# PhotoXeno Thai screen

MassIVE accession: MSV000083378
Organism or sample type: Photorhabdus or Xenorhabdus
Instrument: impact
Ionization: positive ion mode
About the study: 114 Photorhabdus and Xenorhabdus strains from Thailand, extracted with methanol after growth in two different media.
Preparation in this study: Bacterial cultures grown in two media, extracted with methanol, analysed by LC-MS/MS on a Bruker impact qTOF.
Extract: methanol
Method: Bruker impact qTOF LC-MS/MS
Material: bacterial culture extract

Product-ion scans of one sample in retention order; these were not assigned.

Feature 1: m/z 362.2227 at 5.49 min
      Mass  INTENSITY
=====================
  133.0852         43
  155.0979         25
  160.0217        261
  161.0249         34
  172.0221         26
  208.0621         70
  211.0313         26
  212.1180       1000
  213.0469         58
  213.1209        136
  238.0602         23
  239.0274        660
  240.0307         86
  241.0435        400
  242.0466         70
  243.0424         24
  257.0370         55
  267.0225        281
  268.0257         62
  277.1009         62
  285.0336         64
  296.0487        135
  297.0497         29
  314.0602        168
  315.0620         36
  342.0543        797
  343.0572        219
  344.0557         49

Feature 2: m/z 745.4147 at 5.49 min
      Mass  INTENSITY
=====================
  129.1014         92
  130.0840         99
  133.0856         79
  136.0771         94
  144.0454        173
  156.0473         83
  166.0878        151
  167.0012         85
  241.0415         79
  245.1303         97
  303.0562         79
  315.0800         85
  325.0291        155
  326.0245        133
  336.1320        175
  357.1573         88
  361.1780        139
  382.0477        216
  388.1891        101
  394.9800        135
  405.1954         88
  508.1208         79
  626.8345         94
  627.0115         81
  644.3536         81
  741.3788        234
  742.3948        130
  745.4224       1000

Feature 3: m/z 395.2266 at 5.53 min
      Mass  INTENSITY
=====================
  102.0657        156
  111.0417         38
  122.0627         67
  124.0793        148
  131.0706         42
  133.0851       1000
  134.0891         51
  144.0762        609
  146.0934         31
  149.0243         27
  150.0557         38
  153.0807         34
  155.0987         60
  166.0898        614
  167.0909         31
  177.1121        411
  178.1150         38
  188.1029        401
  199.1259         38
  210.1186         78
  217.1057         57
  221.1388        152
  232.1291         40
  251.0710         28
  254.1422         30
  283.1760         33
  287.1437         38
  378.1314         48

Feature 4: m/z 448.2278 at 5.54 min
      Mass  INTENSITY
=====================
   99.0441          5
  111.0425          6
  133.0851         25
  155.0695          5
  177.1122          7
  230.1142         11
  252.1277         10
  274.1414          8
  296.1533          5
  393.2071          6
  437.2370         24
  445.2204         32
  445.7217         21
  448.2280       1000

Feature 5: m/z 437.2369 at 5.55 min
      Mass  INTENSITY
=====================
   99.0425        328
  111.0431        346
  128.1059        764
  129.0533        178
  133.0850       1000
  144.0766        204
  155.0695        161
  166.0891        172
  177.1124        312
  186.0868        117
  188.1027        166
  208.1006        237
  230.1137        224
  241.1344        106
  252.1263        195
  261.1296        112
  263.1419        144
  274.1400        152
  279.1690        180
  296.1548        186
  305.1556        163
  321.1806        627
  347.1690        162
  349.1826        156
  391.1935        200
  393.2110        163
  435.2182        206
  437.2324        395

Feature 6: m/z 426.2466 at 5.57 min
      Mass  INTENSITY
=====================
   99.0423        130
  100.0500         98
  102.0657         66
  111.0427        196
  113.0585         59
  122.0635        190
  129.0539         88
  131.0702        108
  133.0851       1000
  134.0889         59
  144.0761        472
  155.0684        123
  155.0982         68
  166.0904        281
  173.0812         95
  175.0956        124
  177.1122        323
  188.1033        203
  197.1101         74
  210.1169        131
  217.1065         66
  219.1230        105
  221.1376         91
  232.1285         65
  241.1357         81
  263.1498         57
  417.2377         63
  423.2083         52

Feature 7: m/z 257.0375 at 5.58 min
      Mass  INTENSITY
=====================
  105.0696        220
  115.0527        188
  116.0495        139
  117.0560        177
  128.0492        224
  129.0704        247
  130.0644        165
  137.0697        116
  141.0548        131
  142.0616        167
  143.0616        150
  144.0450        480
  154.0651        391
  156.0794        364
  157.0772        140
  160.0219        163
  169.0741        230
  172.0220        328
  173.0290        300
  181.0760        254
  182.0839        108
  183.0920       1000
  186.0355        135
  188.0161        106
  208.0884        114
  210.1031        563
  211.1071        171
  253.0118        108

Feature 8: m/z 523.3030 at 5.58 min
      Mass  INTENSITY
=====================
   99.0428         86
  111.0407         58
  120.0801         77
  131.0694        115
  133.0847       1000
  134.0897         87
  137.0578         54
  144.0805         68
  155.0701         96
  166.0923         54
  177.1123        288
  178.1150         54
  193.1063         74
  195.1220        154
  199.0918        105
  239.1481        135
  243.1228         83
  250.1404         64
  283.1726        131
  327.2007         61
  338.1964         66
  382.2173         57
  415.2505         71
  444.2015         65
  456.2121        104
  500.7377         55
  519.2222         75
  520.2653         70

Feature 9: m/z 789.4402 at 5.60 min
      Mass  INTENSITY
=====================
  121.0855        217
  132.0811        313
  133.0858        265
  142.0603        211
  144.0437        319
  144.0809        235
  213.0453        265
  213.1773        241
  219.1112        229
  256.0107        211
  323.1334        283
  326.1241        253
  326.1733        265
  332.1285        217
  338.1119        211
  374.2123        247
  436.2349        223
  445.1236        301
  447.1762        259
  491.1328        235
  503.1544        235
  515.5395        235
  523.9919        307
  556.4329        229
  727.1597        211
  785.4053        783
  786.4203        343
  789.4421       1000

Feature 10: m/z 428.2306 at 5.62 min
      Mass  INTENSITY
=====================
  111.0415          6
  120.0792          6
  124.0800          8
  130.0639          7
  133.0852         46
  144.0441          6
  144.0766         30
  149.0698          9
  166.0897         30
  173.0788         10
  177.1126         15
  188.1035         31
  210.1143         11
  217.1062          6
  219.0781          7
  221.1374          7
  232.1297         18
  255.0218          6
  255.1363          6
  273.0331          6
  276.1560          6
  395.1172          6
  417.2396         12
  425.2220         52
  425.7251         46
  426.2189         35
  426.7185         31
  428.2307       1000

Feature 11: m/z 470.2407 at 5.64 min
      Mass  INTENSITY
=====================
   99.0429          6
  111.0422         11
  133.0849         29
  144.0771          6
  166.0890          5
  173.0806         14
  177.1120         12
  186.0881          6
  208.0986          6
  217.1063          6
  229.1550          7
  230.1127          5
  252.1279          8
  274.1375          9
  296.1525         10
  318.1669          7
  459.2513         20
  459.7505         14
  460.2539          5
  467.2330         41
  467.7377         27
  468.2374          8
  468.2684          5
  470.2414       1000

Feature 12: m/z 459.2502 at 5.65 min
      Mass  INTENSITY
=====================
   99.0424        240
  111.0431        259
  129.0540        159
  131.0704         77
  133.0853       1000
  134.0888         78
  144.0757        146
  166.0913        156
  173.0813        119
  177.1112        285
  186.0872         82
  188.1022        101
  204.0726         98
  212.1183        113
  217.1063        131
  221.1390        127
  230.1136        157
  252.1278        273
  274.1389        235
  296.1533        162
  340.1770         97
  347.1673         78
  349.1842        117
  391.1947        146
  393.2089        148
  435.2217        101
  437.2319        117
  459.2466        186

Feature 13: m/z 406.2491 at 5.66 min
      Mass  INTENSITY
=====================
   95.0465         70
   99.0793        161
  101.0575         88
  102.0656        279
  111.0426        103
  111.0715         89
  124.0794        239
  129.0543        257
  133.0853       1000
  135.1004        118
  144.0430        109
  146.0944        107
  149.0718        195
  155.0977        214
  167.0824         97
  177.1104        158
  213.0477         95
  227.1269        213
  234.0450         80
  244.0537        275
  245.1386        445
  257.0392         94
  259.0756        342
  265.1540        118
  387.1234         69
  403.1187         98
  404.2058         96
  406.2447         97

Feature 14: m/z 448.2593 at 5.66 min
      Mass  INTENSITY
=====================
  102.0652         41
  111.0444         58
  122.0634        108
  129.0535         42
  131.0684         97
  133.0851       1000
  134.0903         75
  144.0763        423
  155.0700         54
  155.0979         67
  166.0902        405
  173.0815         90
  175.0958         63
  177.1122        246
  188.1026        328
  210.1156        130
  217.1062         61
  219.1216         40
  221.1390         95
  232.1298         95
  241.1356         60
  254.1438         39
  263.1506         53
  276.1553         43
  401.1112         91
  439.2522        196
  439.7514         47
  445.2201         53

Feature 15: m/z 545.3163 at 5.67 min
      Mass  INTENSITY
=====================
  111.0439        115
  117.0889         70
  124.0771         68
  133.0852       1000
  134.0880        109
  137.0587        115
  151.0943         65
  155.0964         85
  173.0829         62
  177.1114        263
  180.1001        135
  181.0959         92
  182.0819        206
  195.1239        169
  210.1188         97
  217.1072        133
  225.1108         71
  239.1475        166
  243.1234        106
  254.1456         83
  287.1472         67
  289.0311         74
  350.6642         68
  363.1989         79
  368.2088         62
  472.7483         71
  481.2590         64
  486.1894         73

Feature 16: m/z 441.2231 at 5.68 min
      Mass  INTENSITY
=====================
  102.0662         66
  120.0796        133
  122.0621        111
  124.0796         65
  131.0681         73
  133.0852       1000
  134.0891        181
  144.0453         58
  144.0763        902
  155.0669         37
  155.1001         52
  162.0914        387
  163.0945         56
  166.0902        339
  175.0560         55
  177.1114        404
  178.1151         72
  188.1022         83
  199.0941         50
  217.1042         48
  221.1393        159
  264.1227         45
  303.1442         39
  307.1333         38
  321.1796         92
  331.1745         39
  391.1995         40
  393.2130         37

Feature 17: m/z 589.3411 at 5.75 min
      Mass  INTENSITY
=====================
   95.0477         51
   99.0422         43
  111.0427         91
  113.0584         56
  117.0894         33
  131.0694         92
  133.0854       1000
  134.0887         57
  151.0966         61
  155.0701        101
  157.0854         49
  175.0961         90
  177.1123        329
  195.1235        108
  199.0975         35
  221.1394         68
  239.1486        130
  243.1231        110
  265.1649         53
  283.1751        123
  287.1508         85
  316.1816         36
  327.2014        107
  331.1744         53
  371.2258         71
  375.2036         43
  415.2527         49
  459.2798         43

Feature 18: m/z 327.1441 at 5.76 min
      Mass  INTENSITY
=====================
  105.0696        696
  117.0668        348
  119.0855        341
  120.0790        437
  129.0548        467
  130.0638        385
  131.0480        489
  134.0890        348
  137.0603        645
  144.0435        993
  145.0175        385
  147.0382        511
  150.0753        370
  158.0635       1000
  162.0326        348
  169.0470        459
  169.0903        370
  171.0930        459
  183.0576        563
  200.0939        348
  201.1027        437
  210.1059        430
  220.1127        474
  255.0986        615
  257.1072        481
  269.0808        385
  282.1013        437
  313.1313        348

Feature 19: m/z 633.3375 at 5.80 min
      Mass  INTENSITY
=====================
   95.0474         14
   99.0428         11
  111.0429         14
  113.0585         14
  131.0692         15
  133.0852        246
  134.0882         14
  155.0696         22
  175.0965         20
  177.1121         78
  195.1239         15
  199.0956         21
  221.1389         20
  239.1499         16
  243.1223         17
  261.1303         11
  283.1762         14
  287.1495         20
  305.1570         11
  327.2010         13
  331.1752         16
  437.2362         13
  622.3474         36
  622.8478         22
  630.3293         93
  630.8339         46
  631.3344         23
  633.3384       1000

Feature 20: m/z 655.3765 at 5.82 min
      Mass  INTENSITY
=====================
   95.0475         60
  131.0694         76
  133.0852       1000
  134.0889         97
  155.0695        109
  175.0966         51
  177.1121        394
  195.1217         87
  199.0965         55
  221.1381         92
  239.1488         75
  243.1237         79
  261.1304         48
  283.1751         94
  287.1495         89
  305.1583         62
  327.2008         71
  331.1732         79
  349.1840         51
  375.2030         58
  437.2352         68
  644.3611        184
  644.8634        123
  645.3665         49
  652.3433        474
  652.8469        315
  653.3480        155
  653.8494         59

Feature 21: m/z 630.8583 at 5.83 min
      Mass  INTENSITY
=====================
   95.0480         62
   99.0428         49
  111.0431         69
  113.0589         58
  131.0695         62
  133.0851       1000
  134.0885         59
  137.0591         44
  151.0960         42
  155.0703         79
  175.0963         68
  177.1120        386
  178.1158         32
  195.1233         69
  197.1091         28
  199.0967         85
  221.1378         89
  239.1500         62
  243.1221         79
  250.1406         30
  265.1645         29
  283.1753        117
  287.1495         74
  327.2011         78
  331.1752         69
  371.2281         52
  375.2025         51
  622.3467         49

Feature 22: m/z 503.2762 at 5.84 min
      Mass  INTENSITY
=====================
  102.0671        173
  111.0410        156
  124.0788        216
  131.0687        164
  133.0854       1000
  144.0762        156
  146.0938        128
  155.0695        244
  155.0996        177
  160.0452        135
  166.0896        120
  175.0974        122
  177.1133        376
  217.1105        171
  221.1373        171
  232.1275        126
  252.1249        156
  255.1014        122
  265.1622        162
  349.1786        177
  365.1700        162
  375.1970        128
  459.2443        327
  464.5575        141
  499.7501        312
  500.2434        143
  500.7533        197
  501.2522        156

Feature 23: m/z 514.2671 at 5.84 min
      Mass  INTENSITY
=====================
   99.0428        156
  100.0500         70
  111.0437        193
  117.0905         80
  122.0634        145
  129.0545         61
  131.0700         64
  133.0852       1000
  134.0893         69
  144.0766        170
  155.0697        122
  155.0978         92
  166.0912        149
  173.0820         97
  175.0977         49
  177.1122        365
  178.1145         49
  188.1029         53
  217.1051         77
  219.1228         66
  221.1402         85
  241.1358         72
  263.1486        139
  285.1638         99
  307.1737         51
  327.2033         72
  365.1713         54
  514.2674        356

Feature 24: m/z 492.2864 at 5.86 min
      Mass  INTENSITY
=====================
  102.0662        174
  103.0370        112
  124.0801        308
  133.0851       1000
  134.0880         86
  144.0762        395
  146.0942        127
  155.0997        176
  166.0903        191
  168.1046         73
  175.0967         66
  177.1113        473
  188.1030        219
  199.1262         92
  210.1163         65
  221.1398        112
  232.1293        101
  233.1277        158
  444.8931         70
  452.8799         99
  477.2583        131
  479.2391        121
  479.5738         89
  483.2826        118
  483.7800         85
  488.5948        173
  488.9243        161
  489.2585        121

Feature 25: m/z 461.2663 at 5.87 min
      Mass  INTENSITY
=====================
   95.0477         41
   99.0412         37
  111.0422         61
  124.0805         38
  133.0855        376
  137.0602         35
  144.0771        142
  155.0688         44
  155.0984         39
  173.0786         43
  177.1122         93
  203.0776         33
  221.1397         33
  261.1281         48
  287.1483         69
  305.1615         40
  340.1010         43
  349.1843         79
  371.2296         34
  393.2066         70
  422.1892         34
  437.2352         68
  443.2220         46
  449.8854         52
  457.2345        290
  457.9007        154
  458.9061         40
  459.2395       1000

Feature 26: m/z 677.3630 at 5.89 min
      Mass  INTENSITY
=====================
  131.0691         10
  133.0852        146
  134.0877         12
  155.0703         11
  175.0979          9
  177.1125         48
  195.1234          8
  221.1384         15
  243.1226         11
  261.1315         12
  283.1761          8
  287.1496          9
  305.1572          9
  327.2009         10
  331.1748          8
  349.1845          9
  371.2277          9
  419.2278          8
  437.2355          9
  481.2620         11
  525.2911          8
  666.3729         33
  666.8738         26
  667.3756         10
  674.3547         67
  674.8589         53
  675.3667         26
  677.3638       1000

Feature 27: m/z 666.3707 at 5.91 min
      Mass  INTENSITY
=====================
   95.0482         52
  111.0424         55
  131.0695         69
  133.0850       1000
  134.0879         77
  137.0584         55
  155.0700         72
  173.0797         51
  175.0957         54
  177.1124        325
  199.0954         58
  217.1055        107
  221.1384         64
  243.1217         73
  261.1307        132
  265.1646         51
  287.1482         94
  305.1576        186
  331.1716        101
  349.1835        164
  393.2090        204
  437.2351        193
  481.2611        172
  482.2633         55
  525.2903        126
  569.3145         85
  644.3616         57
  666.3727        466

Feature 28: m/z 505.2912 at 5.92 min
      Mass  INTENSITY
=====================
  102.0663         65
  122.0633         54
  124.0798         67
  131.0698         46
  133.0853       1000
  134.0926         47
  144.0762        604
  155.0974         98
  166.0900        737
  177.1121        469
  188.1030        549
  199.1261         69
  210.1170        220
  221.1383        170
  232.1298        225
  243.1495         42
  254.1416        236
  265.1640         46
  276.1548        111
  298.1667         43
  459.2383         36
  464.5610         74
  494.2501         43
  501.2601         52
  501.9261         37
  503.2663        199
  503.5997        148
  505.2914        165

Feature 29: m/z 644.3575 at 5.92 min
      Mass  INTENSITY
=====================
  113.0587        124
  131.0707         92
  133.0850       1000
  151.0955         82
  175.0983         82
  177.1120        527
  178.1172         97
  217.1052         88
  243.1206         86
  261.1329        123
  287.1472        184
  305.1559        192
  349.1840        143
  350.1852         80
  375.2017         91
  393.2090        157
  437.2377        166
  453.2131         86
  481.2596        193
  488.9156         82
  503.7811        116
  525.2899        142
  640.3455        312
  640.8467        142
  641.2789        357
  641.3395        147
  642.2768         85
  644.3580        521

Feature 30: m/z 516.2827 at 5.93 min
      Mass  INTENSITY
=====================
  102.0661         80
  117.0907         20
  124.0793         92
  133.0852        358
  144.0768         27
  146.0939         30
  155.0984        104
  166.0904         43
  173.0804         16
  177.1122        123
  188.1022         29
  199.1244         35
  221.1394         56
  232.1304         19
  394.1775         21
  471.9096         21
  473.9135         36
  474.2484         18
  479.2379         22
  479.5693         15
  505.2900         36
  505.7921         20
  513.2746         20
  513.7789         33
  513.8083         26
  514.2661         49
  514.7692         27
  516.2831       1000

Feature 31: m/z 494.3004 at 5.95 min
      Mass  INTENSITY
=====================
   95.0483         96
  102.0659        245
  111.0436         83
  124.0794        265
  131.0699         83
  133.0851       1000
  134.0883         84
  144.0429         61
  146.0943         79
  155.0985        231
  168.1062         81
  177.1121        542
  199.1245        142
  221.1378        168
  243.1487         61
  291.1236         60
  305.1599         83
  349.1833         95
  393.2091        132
  423.2082         59
  437.2363        108
  473.9123        210
  474.2506         75
  479.2396        187
  479.5712        126
  481.2605        133
  492.2477        152
  492.7593         69

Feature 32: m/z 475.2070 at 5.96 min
      Mass  INTENSITY
=====================
  111.0432         90
  120.0806        463
  121.0846         96
  131.0267         88
  133.0849        508
  134.0943        189
  144.0429         98
  144.0773        138
  145.0168        124
  162.0911        791
  163.0949        143
  166.0870        203
  175.0560         91
  177.1110         95
  219.0799         86
  233.0707        186
  249.0435         98
  313.1534        138
  349.1844        133
  355.1654        382
  391.1609         90
  393.2111        228
  437.2338        283
  471.9090        807
  472.2410        497
  472.5780        334
  472.9132        116
  473.1988       1000

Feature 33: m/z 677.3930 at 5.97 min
      Mass  INTENSITY
=====================
   95.0476         41
   99.0426         31
  111.0433         55
  113.0584         40
  131.0690         79
  133.0853       1000
  134.0892         60
  137.0589         36
  155.0693         75
  175.0962         64
  177.1119        424
  178.1158         35
  195.1228         62
  199.0966         41
  219.1234         32
  221.1378         96
  239.1492         87
  243.1225         55
  265.1639         45
  283.1755         96
  287.1487         58
  327.2015         90
  331.1753         56
  371.2267         57
  375.2007         64
  415.2539         41
  419.2259         41
  459.2787         31

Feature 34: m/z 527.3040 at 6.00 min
      Mass  INTENSITY
=====================
  117.0908         43
  122.0614         50
  124.0808         47
  133.0848       1000
  144.0763        490
  153.0810         38
  155.0983         70
  166.0901        592
  177.1122        467
  178.1152         54
  188.1036        354
  199.1253         48
  210.1162        255
  221.1385        163
  232.1285        224
  254.1430        140
  265.1662         72
  276.1553         68
  486.5838         56
  493.9138         54
  494.2446         57
  503.2634        131
  503.6048        108
  508.5849         96
  508.9194         42
  509.2529         63
  523.2758         42
  527.3050         99

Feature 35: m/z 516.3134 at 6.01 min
      Mass  INTENSITY
=====================
  102.0664        196
  117.0900         35
  122.0804         69
  124.0799        200
  133.0853       1000
  134.0883         74
  144.0754         31
  146.0925         82
  155.0985        181
  168.1075         35
  177.1121        501
  199.1259        177
  221.1381        218
  243.1521         40
  265.1355         32
  265.1648         50
  305.1559         52
  349.1822         58
  437.2321         72
  473.9099         48
  474.2455         32
  479.2398         46
  481.2621         75
  488.5903         31
  499.2378         59
  499.5659         36
  510.6162         53
  511.2873         34

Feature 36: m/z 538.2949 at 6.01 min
      Mass  INTENSITY
=====================
  102.0664        302
  111.0723         73
  117.0900         39
  124.0797        234
  131.0694         69
  133.0851       1000
  134.0882         45
  144.0771         25
  146.0929        114
  148.0594         28
  155.0984        296
  166.0893         30
  168.1069         64
  175.0962         36
  177.1122        522
  178.1167         31
  190.1194         31
  199.1253        177
  221.1380        182
  243.1508         85
  265.1655         83
  444.1069         29
  493.9121         46
  494.2534         24
  517.9424         29
  535.2858         28
  536.2773         31
  538.2961        408

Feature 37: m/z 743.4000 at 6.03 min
      Mass  INTENSITY
=====================
   95.0479         14
  131.0692         26
  133.0853        297
  134.0892         19
  137.0586         17
  155.0697         18
  175.0972         16
  177.1123        110
  178.1162         16
  199.0969         17
  221.1387         26
  239.1483         22
  265.1650         15
  283.1748         15
  287.1484         20
  327.2014         21
  331.1752         14
  371.2251         15
  375.2008         18
  393.2093         19
  415.2544         17
  419.2269         17
  732.4121         36
  732.9160         18
  740.3940         76
  740.9043         54
  741.4184         33
  743.4020       1000

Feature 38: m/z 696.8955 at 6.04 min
      Mass  INTENSITY
=====================
   95.0477         55
  111.0422         49
  113.0584         50
  131.0696         81
  133.0852       1000
  134.0885         59
  137.0592         36
  155.0699         72
  175.0968         58
  177.1121        388
  178.1161         31
  195.1223         53
  199.0962         43
  219.1236         30
  221.1382        108
  239.1487         65
  243.1225         45
  265.1655         38
  283.1748         94
  287.1492         54
  305.0590         46
  327.2007         83
  331.1757         56
  371.2271         66
  375.2031         60
  415.2534         59
  419.2258         49
  503.3061         30

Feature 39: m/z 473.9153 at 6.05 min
      Mass  INTENSITY
=====================
   95.0474        111
   99.0429         95
  131.0696        107
  133.0852       1000
  144.0766        246
  155.0702         85
  166.0912        143
  173.0805        165
  177.1120        428
  188.1016         91
  195.1219        106
  210.1172         87
  217.1057         89
  219.0771        119
  227.1261        101
  237.0895         89
  261.1287        118
  305.1608        113
  321.1220         93
  327.2027        119
  349.1829        115
  351.1577         99
  393.2107        228
  429.1422        189
  437.2369        172
  471.9092        167
  472.2452        189
  473.9138        655

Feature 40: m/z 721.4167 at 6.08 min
      Mass  INTENSITY
=====================
   95.0477         48
   99.0431         33
  111.0426         43
  113.0587         45
  131.0698         71
  133.0851       1000
  134.0887         66
  137.0594         38
  155.0704         54
  175.0960         63
  177.1123        410
  178.1157         45
  195.1226         61
  199.0965         36
  219.1232         35
  221.1385        103
  239.1496         52
  243.1233         46
  265.1655         52
  283.1753         66
  287.1479         57
  327.2012         80
  331.1753         39
  371.2270         67
  375.2025         48
  415.2538         52
  419.2265         45
  459.2796         36

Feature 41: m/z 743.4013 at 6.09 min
      Mass  INTENSITY
=====================
   95.0480         34
  111.0431         28
  113.0583         32
  131.0691         44
  133.0852        682
  134.0887         50
  155.0698         47
  175.0963         41
  177.1120        281
  178.1153         23
  195.1224         31
  199.0963         32
  221.1381         64
  239.1489         48
  243.1226         42
  283.1745         41
  287.1484         44
  327.2007         30
  331.1757         33
  371.2265         26
  375.2014         25
  419.2261         31
  732.4141         41
  732.9156         23
  740.3936         47
  740.9035         37
  741.4259         27
  743.4032       1000

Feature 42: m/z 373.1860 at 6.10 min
      Mass  INTENSITY
=====================
   99.0791        199
  101.0583        603
  102.0656        272
  107.0481        154
  111.0427        607
  120.0771        107
  124.0791        136
  129.0531        228
  130.0645        118
  131.0465         94
  133.0836        225
  142.0665        107
  144.0433       1000
  145.0463        134
  160.0229         98
  170.0592        150
  172.0228        118
  173.0793         94
  213.0706        100
  213.1242         91
  215.0842        112
  215.1159         96
  223.1302         98
  227.1271        451
  257.0874        132
  271.1300         96
  304.0906         91
  373.1831        194

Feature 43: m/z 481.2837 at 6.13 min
      Mass  INTENSITY
=====================
   95.0480         49
  111.0715         49
  113.0577         53
  131.0694         58
  133.0849       1000
  134.0883         87
  135.0715         46
  155.0677         52
  155.0965         57
  157.0851         58
  175.0955         68
  177.1120        437
  181.0483         94
  195.1211         70
  199.1236         56
  221.1370        106
  239.1492         88
  243.1237         54
  265.1635         54
  277.0898         86
  283.1740         68
  309.1866         51
  327.2042         47
  354.0890         43
  371.2263        100
  415.2528         67
  459.2810         68
  481.2799         79

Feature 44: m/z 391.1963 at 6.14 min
      Mass  INTENSITY
=====================
   99.0787         96
  101.0581        802
  102.0660        507
  111.0429        848
  113.0580         92
  117.0898         84
  124.0788        202
  129.0537        667
  130.0595         82
  131.0682         83
  133.0853        505
  134.0891         78
  135.1022        202
  144.0437        621
  144.0764        104
  145.0474         88
  146.0950         83
  149.0223        359
  149.0713         73
  175.0515         71
  177.1114        177
  211.1172         76
  213.0634         77
  219.0757         90
  227.1271       1000
  228.1346        131
  245.1384        531
  246.1387        100

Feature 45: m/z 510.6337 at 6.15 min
      Mass  INTENSITY
=====================
  107.0690         69
  113.0589         65
  131.0697         68
  133.0852       1000
  134.0888         59
  155.0696         81
  173.0813        171
  175.0968         58
  177.1122        382
  195.1228         74
  217.1071        243
  219.0761        101
  221.1386        110
  239.1492         78
  255.1343         57
  259.1072         92
  281.1132        305
  283.1754         74
  327.2019         70
  365.1712        267
  366.1738         57
  371.2285         64
  383.1816        120
  387.1763        186
  415.2542         68
  493.2185        352
  494.2208         84
  497.2135        277

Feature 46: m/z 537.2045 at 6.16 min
      Mass  INTENSITY
=====================
   95.0484         13
   99.0429         13
  102.0663         11
  111.0428         27
  113.0586         13
  131.0697         12
  133.0851        162
  134.0883         10
  137.0597         11
  144.0764         13
  155.0694         19
  177.1125         43
  257.0972         10
  259.0757         24
  303.0949         10
  349.1834          9
  405.1623         16
  409.1577         12
  431.1411         28
  437.2354         12
  481.2604         11
  525.2888         10
  532.9503         38
  533.2105         67
  533.2843         32
  533.6199         19
  534.2122         40
  537.2053       1000

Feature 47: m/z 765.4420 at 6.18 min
      Mass  INTENSITY
=====================
   95.0475         41
   99.0424         36
  111.0437         39
  113.0590         33
  131.0686         74
  133.0853       1000
  134.0893         57
  155.0697         53
  175.0956         52
  177.1120        434
  195.1228         60
  199.0966         56
  221.1384        121
  239.1494         52
  243.1221         42
  265.1635         49
  283.1757         67
  287.1506         33
  309.1894         38
  327.2003         70
  331.1760         32
  371.2265         77
  375.2021         49
  415.2523         64
  419.2291         45
  459.2794         38
  463.2521         37
  503.3038         32

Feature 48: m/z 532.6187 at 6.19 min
      Mass  INTENSITY
=====================
   99.0433         37
  131.0708         57
  133.0852        705
  134.0891         43
  144.0759         67
  166.0903         49
  173.0798         52
  177.1126        273
  217.1047         42
  221.1383         59
  239.1492         39
  243.1214         37
  261.1302         54
  265.1620         38
  283.1749         40
  287.1459         58
  305.1568         42
  331.1741         39
  349.1841         92
  393.2093         69
  437.2352         95
  481.2609        100
  497.2157         40
  525.2897        162
  525.6271         59
  530.6109        214
  530.9468        199
  532.6182       1000

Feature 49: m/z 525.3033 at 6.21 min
      Mass  INTENSITY
=====================
  113.0579         42
  131.0690         76
  133.0852       1000
  134.0882         73
  151.0959         35
  155.0697         45
  155.0989         42
  175.0962         67
  177.1120        371
  195.1222         54
  199.1252         41
  219.1227         33
  221.1382        118
  239.1488         67
  243.1224         38
  265.1642         44
  283.1744         95
  287.1492         34
  327.2010         73
  331.1750         37
  365.1708         46
  371.2276         58
  415.2534         68
  459.2808         62
  493.2182         39
  503.3072         38
  511.2290         47
  525.3080        130

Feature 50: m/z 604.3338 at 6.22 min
      Mass  INTENSITY
=====================
  102.0659        234
  111.0727         24
  113.0582         32
  117.0905         42
  124.0799        259
  131.0693         66
  133.0854       1000
  134.0882         77
  146.0937         72
  155.0991        330
  168.1073         32
  175.0961         39
  177.1121        555
  199.1249        207
  221.1384        259
  243.1511        164
  265.1665         95
  393.2110         27
  559.9615         43
  561.9679        142
  562.3032        122
  562.6353         57
  562.9668         28
  565.1444         28
  567.2875         49
  567.6227         40
  602.3056         40
  604.3327        146

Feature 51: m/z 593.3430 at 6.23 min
      Mass  INTENSITY
=====================
  133.0851        228
  144.0758         31
  166.0905         49
  177.1128         84
  188.1039         27
  210.1142         23
  305.1602         33
  349.1835         36
  393.2090         38
  437.2355         30
  481.2599         58
  525.2878         36
  547.2922         53
  547.6262         65
  547.9592         21
  552.6116         42
  561.9680         23
  569.3150         21
  581.9651         20
  582.3015         21
  584.3250         22
  589.3138         86
  589.6469        147
  589.9807         68
  590.3112         56
  591.3182       1000
  591.6535        792
